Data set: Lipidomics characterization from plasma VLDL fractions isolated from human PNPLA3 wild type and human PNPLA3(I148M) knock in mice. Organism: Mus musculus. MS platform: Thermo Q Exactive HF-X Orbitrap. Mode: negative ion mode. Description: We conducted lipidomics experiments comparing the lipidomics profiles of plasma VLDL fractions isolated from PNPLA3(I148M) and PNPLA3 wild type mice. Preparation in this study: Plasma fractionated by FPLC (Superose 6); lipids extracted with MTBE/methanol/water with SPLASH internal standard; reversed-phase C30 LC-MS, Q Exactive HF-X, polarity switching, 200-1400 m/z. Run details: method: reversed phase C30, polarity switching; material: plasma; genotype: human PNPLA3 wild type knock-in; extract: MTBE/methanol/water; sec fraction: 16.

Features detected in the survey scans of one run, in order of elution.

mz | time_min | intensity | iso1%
249.0094 | 0.57 | 1.0e5 | -
514.9217 | 0.57 | 4.0e4 | -
248.8297 | 0.59 | 6.0e4 | -
604.8517 | 0.60 | 7.2e4 | -
346.9970 | 0.60 | 5.5e4 | -
844.9487 | 0.60 | 3.9e4 | -
392.8199 | 0.60 | 3.9e4 | -
224.8347 | 0.65 | 8.7e4 | -
249.0060 | 0.66 | 2.1e5 | -
538.9262 | 0.66 | 7.6e4 | -
534.9311 | 0.66 | 6.5e4 | -
334.0266 | 0.66 | 4.7e4 | -
480.9607 | 0.66 | 4.4e4 | -
249.9638 | 0.66 | 4.4e4 | -
248.8319 | 0.66 | 4.0e4 | -
618.8678 | 0.68 | 6.1e4 | -
304.9143 | 0.68 | 5.3e4 | -
294.1791 | 0.68 | 4.5e4 | -
337.9063 | 0.75 | 1.8e5 | -
572.8876 | 0.75 | 1.3e5 | -
349.8733 | 0.75 | 4.4e4 | -
536.9292 | 0.77 | 7.0e4 | -
348.8577 | 0.77 | 5.1e4 | -
346.9971 | 0.78 | 5.6e4 | -
207.9759 | 0.78 | 4.1e4 | -
213.0557 | 0.80 | 5.6e4 | -
508.8933 | 0.80 | 4.2e4 | -
279.0866 | 0.81 | 1.6e5 | -
224.8318 | 0.81 | 9.3e4 | -
620.8645 | 0.81 | 8.5e4 | -
221.8006 | 0.81 | 4.4e4 | -
244.0557 | 0.81 | 4.0e4 | -
212.8816 | 0.83 | 9.3e4 | -
608.8461 | 0.83 | 9.1e4 | -
624.8580 | 0.83 | 4.5e4 | -
249.9640 | 0.83 | 4.1e4 | -
247.1053 | 0.83 | 4.0e4 | -
588.8999 | 0.84 | 7.2e4 | -
622.8615 | 0.86 | 6.6e4 | -
314.9094 | 0.87 | 1.8e5 | -
424.8886 | 0.87 | 7.3e4 | -
570.8905 | 0.89 | 1.1e5 | -
248.7299 | 0.89 | 7.0e4 | -
486.9524 | 0.89 | 4.1e4 | -
378.9329 | 0.90 | 8.4e4 | -
227.9065 | 0.90 | 5.8e4 | -
312.0428 | 0.90 | 5.6e4 | -
562.8743 | 0.92 | 1.5e5 | -
210.8838 | 0.92 | 1.4e5 | -
369.8785 | 0.92 | 8.9e4 | -
248.8272 | 0.92 | 6.7e4 | -
224.8034 | 0.92 | 6.4e4 | -
281.0836 | 0.92 | 5.2e4 | -
339.9045 | 0.93 | 8.9e4 | -
222.8977 | 0.93 | 5.9e4 | -
331.9729 | 0.93 | 4.1e4 | -
224.8285 | 0.99 | 1.6e5 | -
213.8729 | 0.99 | 1.3e5 | -
460.8929 | 0.99 | 5.3e4 | -
316.9607 | 1.01 | 2.0e5 | -
269.8442 | 1.01 | 1.4e5 | -
240.9286 | 1.01 | 1.1e5 | -
223.8389 | 1.01 | 1.1e5 | -
228.9027 | 1.01 | 1.1e5 | -
296.8904 | 1.01 | 9.7e4 | -
212.9105 | 1.01 | 9.6e4 | -
364.8779 | 1.01 | 7.9e4 | -
249.1177 | 1.01 | 7.2e4 | -
349.9455 | 1.02 | 1.9e5 | -
225.8970 | 1.02 | 1.6e5 | -
283.8561 | 1.02 | 1.1e5 | -
374.9070 | 1.02 | 8.5e4 | -
460.9106 | 1.04 | 1.3e5 | -
462.9076 | 1.04 | 7.4e4 | -
222.8779 | 1.04 | 5.5e4 | -
494.8715 | 1.05 | 1.9e5 | -
492.8746 | 1.05 | 1.6e5 | -
496.8686 | 1.05 | 1.2e5 | -
262.9895 | 1.05 | 6.2e4 | -
521.8903 | 1.05 | 4.8e4 | -
458.9134 | 1.07 | 1.0e5 | -
498.8658 | 1.07 | 6.7e4 | -
456.9160 | 1.07 | 5.3e4 | -
246.9059 | 1.08 | 1.7e5 | -
540.8555 | 1.08 | 9.4e4 | -
244.9082 | 1.10 | 2.0e5 | -
249.0021 | 1.10 | 1.8e5 | -
508.8873 | 1.10 | 1.2e5 | -
528.8327 | 1.10 | 1.2e5 | -
526.8357 | 1.10 | 7.5e4 | -
284.1140 | 1.10 | 6.6e4 | -
247.1054 | 1.10 | 5.8e4 | -
578.8692 | 1.10 | 5.1e4 | -
273.1346 | 1.10 | 4.2e4 | -
510.8834 | 1.11 | 1.4e5 | -
442.8945 | 1.11 | 7.1e4 | -
500.8531 | 1.11 | 6.1e4 | -
568.8401 | 1.11 | 4.9e4 | -
492.8561 | 1.11 | 4.9e4 | -
241.1445 | 1.13 | 1.3e5 | -
530.8297 | 1.13 | 1.1e5 | -
452.9237 | 1.13 | 7.3e4 | -
458.8952 | 1.13 | 6.6e4 | -
432.8652 | 1.13 | 5.2e4 | -
534.9314 | 1.13 | 5.0e4 | -
514.9217 | 1.13 | 4.8e4 | -
464.3020 | 1.13 | 3.8e4 | -
542.8498 | 1.14 | 9.4e4 | -
225.0072 | 1.14 | 5.6e4 | -
257.1398 | 1.14 | 5.2e4 | -
214.1447 | 1.14 | 4.6e4 | -
212.1006 | 1.14 | 4.5e4 | -
351.1246 | 1.16 | 5.1e4 | -
546.8428 | 1.16 | 5.0e4 | -
844.9482 | 1.16 | 4.6e4 | -
361.9157 | 1.17 | 1.2e5 | -
517.2027 | 1.17 | 9.0e4 | -
238.0724 | 1.17 | 7.0e4 | -
237.0758 | 1.17 | 5.9e4 | -
552.9424 | 1.17 | 5.9e4 | -
550.9450 | 1.17 | 5.6e4 | -
456.8983 | 1.17 | 5.6e4 | -
212.9790 | 1.17 | 4.7e4 | -
227.0927 | 1.17 | 4.4e4 | -
624.8591 | 1.17 | 4.1e4 | -
411.1608 | 1.19 | 1.7e5 | 37
275.8244 | 1.19 | 1.4e5 | -
359.9187 | 1.19 | 1.4e5 | -
273.8279 | 1.19 | 1.3e5 | -
228.1603 | 1.19 | 1.0e5 | -
283.8562 | 1.19 | 8.2e4 | -
299.0267 | 1.19 | 5.9e4 | -
249.9638 | 1.19 | 4.8e4 | -
333.1139 | 1.20 | 7.4e4 | -
208.0493 | 1.20 | 4.4e4 | -
486.9517 | 1.20 | 4.3e4 | -
245.1398 | 1.20 | 4.0e4 | -
261.1345 | 1.23 | 6.2e4 | -
258.1353 | 1.23 | 5.6e4 | -
334.0262 | 1.23 | 4.4e4 | -
269.1402 | 1.23 | 4.3e4 | -
248.9973 | 1.25 | 1.6e5 | -
540.9230 | 1.25 | 5.7e4 | -
295.1554 | 1.26 | 9.5e4 | -
239.0671 | 1.26 | 6.3e4 | -
209.1543 | 1.28 | 7.8e4 | -
249.0073 | 1.29 | 1.8e5 | -
213.0556 | 1.29 | 1.5e5 | -
324.9685 | 1.29 | 5.6e4 | -
253.1447 | 1.31 | 1.2e5 | -
312.0428 | 1.31 | 5.6e4 | -
323.1252 | 1.31 | 5.6e4 | -
253.0824 | 1.31 | 4.0e4 | -
201.1130 | 1.32 | 1.3e5 | -
322.9709 | 1.32 | 7.7e4 | -
224.8034 | 1.32 | 6.2e4 | -
523.1014 | 1.32 | 5.2e4 | -
287.0675 | 1.32 | 5.2e4 | -
538.9732 | 1.34 | 1.5e5 | -
248.8503 | 1.34 | 5.6e4 | -
200.9189 | 1.34 | 5.5e4 | -
297.9854 | 1.34 | 4.5e4 | -
249.9638 | 1.34 | 4.1e4 | -
226.8008 | 1.35 | 4.6e4 | -
333.0773 | 1.37 | 1.2e5 | -
223.7980 | 1.37 | 1.1e5 | -
221.8005 | 1.37 | 7.6e4 | -
221.1543 | 1.37 | 5.6e4 | -
212.9790 | 1.37 | 5.3e4 | -
275.8795 | 1.37 | 4.7e4 | -
215.1283 | 1.37 | 3.8e4 | -
251.0917 | 1.38 | 5.7e4 | -
204.9566 | 1.41 | 5.1e4 | -
236.1056 | 1.43 | 1.0e5 | -
215.0510 | 1.43 | 7.6e4 | -
304.9145 | 1.44 | 5.2e4 | -
534.9313 | 1.44 | 4.5e4 | -
393.9434 | 1.44 | 4.5e4 | -
248.9412 | 1.46 | 2.0e5 | -
523.1017 | 1.46 | 1.9e5 | 26
317.0823 | 1.46 | 1.1e5 | -
356.0758 | 1.46 | 8.5e4 | -
844.9480 | 1.49 | 7.0e4 | -
249.2145 | 1.49 | 4.6e4 | -
249.9640 | 1.50 | 6.3e4 | -
325.0544 | 1.50 | 6.0e4 | -
348.8826 | 1.50 | 5.1e4 | -
514.8944 | 1.50 | 4.9e4 | -
202.9180 | 1.50 | 4.3e4 | -
282.0986 | 1.52 | 9.5e4 | -
248.8269 | 1.53 | 5.2e4 | -
492.8561 | 1.56 | 4.7e4 | -
250.1591 | 1.58 | 6.4e4 | -
224.8254 | 1.59 | 9.5e4 | -
249.0030 | 1.61 | 1.9e5 | -
293.1401 | 1.61 | 1.8e5 | -
266.1515 | 1.62 | 5.1e4 | -
247.1055 | 1.62 | 4.3e4 | -
289.0873 | 1.65 | 1.1e5 | -
249.9639 | 1.65 | 5.7e4 | -
225.7954 | 1.65 | 5.4e4 | -
248.7303 | 1.65 | 5.2e4 | -
540.9240 | 1.67 | 5.3e4 | -
247.7961 | 1.67 | 5.0e4 | -
316.9610 | 1.67 | 4.6e4 | -
239.9028 | 1.67 | 4.0e4 | -
222.8977 | 1.68 | 8.0e4 | -
349.8735 | 1.68 | 6.3e4 | -
460.8918 | 1.68 | 5.2e4 | -
244.0556 | 1.70 | 5.5e4 | -
248.8268 | 1.70 | 5.4e4 | -
299.1657 | 1.71 | 7.8e4 | -
640.8098 | 1.71 | 3.8e4 | -
348.8823 | 1.74 | 4.6e4 | -
514.9212 | 1.74 | 4.3e4 | -
280.1554 | 1.77 | 8.9e4 | -
212.9648 | 1.77 | 6.0e4 | -
610.8426 | 1.77 | 4.8e4 | -
656.8227 | 1.78 | 5.5e4 | -
492.8560 | 1.78 | 4.8e4 | -
654.8262 | 1.78 | 3.9e4 | -
249.1164 | 1.80 | 6.5e4 | -
212.9790 | 1.80 | 4.6e4 | -
233.1544 | 1.81 | 5.3e4 | -
294.1794 | 1.81 | 4.4e4 | -
514.8935 | 1.81 | 4.4e4 | -
248.9382 | 1.83 | 1.7e5 | -
248.9493 | 1.83 | 1.6e5 | -
411.1039 | 1.83 | 5.3e4 | -
529.1298 | 1.83 | 5.2e4 | -
272.8989 | 1.86 | 6.5e4 | -
480.9610 | 1.86 | 4.3e4 | -
624.8595 | 1.87 | 4.9e4 | -
334.0264 | 1.89 | 5.3e4 | -
316.9609 | 1.89 | 4.4e4 | -
248.8307 | 1.90 | 7.5e4 | -
297.9853 | 1.90 | 4.3e4 | -
309.1741 | 1.92 | 6.2e4 | -
356.8884 | 1.92 | 5.3e4 | -
456.8980 | 1.93 | 5.7e4 | -
534.9318 | 1.93 | 5.1e4 | -
248.8269 | 1.93 | 4.8e4 | -
390.8217 | 1.96 | 5.7e4 | -
654.8253 | 1.98 | 7.4e4 | -
844.9480 | 1.98 | 6.2e4 | -
552.9428 | 1.99 | 6.6e4 | -
248.9438 | 2.01 | 1.9e5 | -
393.9434 | 2.01 | 4.1e4 | -
239.9029 | 2.02 | 3.8e4 | -
426.8863 | 2.04 | 4.4e4 | -
262.9896 | 2.05 | 7.1e4 | -
556.8714 | 2.05 | 4.0e4 | -
204.9565 | 2.07 | 4.9e4 | -
239.0672 | 2.07 | 4.7e4 | -
514.8935 | 2.08 | 5.2e4 | -
304.9144 | 2.08 | 5.1e4 | -
303.9143 | 2.10 | 5.3e4 | -
249.0018 | 2.11 | 1.9e5 | -
210.8838 | 2.11 | 1.4e5 | -
236.9297 | 2.11 | 1.1e5 | -
225.9083 | 2.11 | 8.4e4 | -
283.1916 | 2.11 | 6.6e4 | -
250.9805 | 2.11 | 6.5e4 | -
421.2273 | 2.13 | 1.8e5 | -
249.1182 | 2.13 | 8.0e4 | -
610.8427 | 2.13 | 5.4e4 | -
550.9449 | 2.13 | 4.7e4 | -
229.0496 | 2.14 | 5.1e4 | -
492.8560 | 2.14 | 4.9e4 | -
582.9097 | 2.16 | 5.9e4 | -
590.8982 | 2.16 | 4.2e4 | -
212.9790 | 2.17 | 4.9e4 | -
424.8885 | 2.19 | 1.1e5 | -
247.1056 | 2.19 | 5.2e4 | -
460.8922 | 2.19 | 4.8e4 | -
249.9639 | 2.20 | 4.8e4 | -
243.0605 | 2.22 | 5.0e4 | -
256.9554 | 2.23 | 1.2e5 | -
225.7955 | 2.25 | 5.5e4 | -
339.9045 | 2.26 | 1.3e5 | -
248.8268 | 2.26 | 6.1e4 | -
652.8289 | 2.26 | 6.1e4 | -
312.9201 | 2.28 | 5.0e4 | -
224.8952 | 2.28 | 4.4e4 | -
230.9560 | 2.29 | 8.4e4 | -
316.0964 | 2.29 | 4.2e4 | -
343.9953 | 2.31 | 4.3e4 | -
249.0088 | 2.34 | 1.6e5 | -
224.8262 | 2.34 | 8.5e4 | -
204.9564 | 2.34 | 5.3e4 | -
362.9414 | 2.34 | 3.8e4 | -
242.1765 | 2.35 | 6.0e4 | -
586.8380 | 2.35 | 4.6e4 | -
380.9311 | 2.37 | 5.7e4 | -
334.0265 | 2.40 | 5.9e4 | -
224.8224 | 2.41 | 9.6e4 | -
362.8760 | 2.41 | 7.9e4 | -
227.9067 | 2.41 | 5.9e4 | -
249.2142 | 2.43 | 4.9e4 | -
301.5261 | 2.43 | 4.6e4 | -
508.8930 | 2.44 | 7.3e4 | -
534.9316 | 2.44 | 6.2e4 | -
602.8537 | 2.44 | 4.3e4 | -
556.8713 | 2.46 | 4.3e4 | -
390.8219 | 2.46 | 4.2e4 | -
285.9093 | 2.47 | 5.8e4 | -
542.8532 | 2.47 | 5.1e4 | -
335.8915 | 2.47 | 4.1e4 | -
326.1880 | 2.49 | 7.5e4 | -
480.9611 | 2.50 | 4.4e4 | -
316.9614 | 2.52 | 4.5e4 | -
485.1401 | 2.55 | 8.3e4 | -
392.8200 | 2.55 | 5.4e4 | -
346.8814 | 2.55 | 4.6e4 | -
590.8975 | 2.55 | 4.4e4 | -
248.8299 | 2.56 | 7.5e4 | -
616.8697 | 2.56 | 4.7e4 | -
506.8724 | 2.56 | 4.0e4 | -
610.8427 | 2.58 | 6.7e4 | -
349.8735 | 2.58 | 6.0e4 | -
312.9202 | 2.58 | 5.5e4 | -
494.8525 | 2.58 | 4.4e4 | -
540.9240 | 2.58 | 4.4e4 | -
426.8864 | 2.58 | 4.1e4 | -
331.9730 | 2.59 | 6.8e4 | -
243.0606 | 2.59 | 5.3e4 | -
640.8104 | 2.61 | 5.2e4 | -
642.8067 | 2.61 | 4.2e4 | -
242.1765 | 2.61 | 4.1e4 | -
225.8971 | 2.62 | 6.8e4 | -
212.9789 | 2.62 | 4.4e4 | -
229.0080 | 2.64 | 6.8e4 | -
460.8922 | 2.64 | 5.6e4 | -
249.0145 | 2.64 | 5.1e4 | -
253.0824 | 2.64 | 4.1e4 | -
264.1610 | 2.65 | 1.4e5 | -
446.9064 | 2.67 | 6.7e4 | -
371.9018 | 2.67 | 4.2e4 | -
508.8937 | 2.67 | 3.9e4 | -
239.9028 | 2.70 | 5.3e4 | -
514.8939 | 2.70 | 4.8e4 | -
248.9324 | 2.71 | 6.0e4 | -
247.7960 | 2.71 | 5.7e4 | -
624.8592 | 2.73 | 5.2e4 | -
573.8909 | 2.73 | 3.8e4 | -
378.9329 | 2.76 | 1.2e5 | -
347.8758 | 2.76 | 7.8e4 | -
249.9640 | 2.76 | 7.1e4 | -
356.8884 | 2.76 | 6.0e4 | -
248.8271 | 2.77 | 7.5e4 | -
392.8199 | 2.77 | 5.8e4 | -
534.9315 | 2.77 | 4.7e4 | -
348.8575 | 2.79 | 6.0e4 | -
588.8351 | 2.79 | 5.1e4 | -
576.8834 | 2.80 | 4.3e4 | -
224.8226 | 2.83 | 1.1e5 | -
227.9066 | 2.83 | 4.7e4 | -
490.8586 | 2.83 | 4.2e4 | -
249.0017 | 2.84 | 2.0e5 | -
248.9495 | 2.87 | 1.9e5 | -
248.7300 | 2.87 | 8.4e4 | -
249.2140 | 2.87 | 5.4e4 | -
390.8216 | 2.87 | 5.0e4 | -
480.9607 | 2.87 | 4.2e4 | -
253.1450 | 2.92 | 4.8e4 | -
316.9613 | 2.92 | 4.4e4 | -
522.9101 | 2.93 | 7.1e4 | -
285.9094 | 2.93 | 4.9e4 | -
242.1765 | 2.96 | 6.7e4 | -
249.0015 | 2.98 | 2.0e5 | -
514.8937 | 2.98 | 5.0e4 | -
426.8864 | 2.99 | 5.8e4 | -
492.8560 | 2.99 | 5.7e4 | -
503.9066 | 2.99 | 4.6e4 | -
249.9633 | 2.99 | 4.5e4 | -
590.8980 | 2.99 | 4.0e4 | -
572.8227 | 2.99 | 3.8e4 | -
548.9473 | 3.01 | 4.0e4 | -
297.1534 | 3.02 | 3.8e4 | -
331.9731 | 3.04 | 7.1e4 | -
339.2004 | 3.05 | 1.4e5 | -
222.8976 | 3.05 | 5.5e4 | -
505.9036 | 3.05 | 4.0e4 | -
224.8224 | 3.07 | 1.0e5 | -
390.8220 | 3.10 | 6.3e4 | -
221.8006 | 3.11 | 6.0e4 | -
576.8825 | 3.13 | 5.5e4 | -
248.8274 | 3.16 | 7.5e4 | -
304.9143 | 3.16 | 5.3e4 | -
248.9377 | 3.17 | 1.4e5 | -
369.8785 | 3.17 | 1.2e5 | -
540.3312 | 3.19 | 1.7e5 | -
540.9240 | 3.19 | 6.2e4 | -
392.8199 | 3.20 | 6.2e4 | -
544.8480 | 3.20 | 4.0e4 | -
230.0415 | 3.20 | 3.9e4 | -
371.8762 | 3.22 | 6.0e4 | -
249.9638 | 3.23 | 5.9e4 | -
586.8381 | 3.23 | 5.6e4 | -
480.9607 | 3.25 | 4.4e4 | -
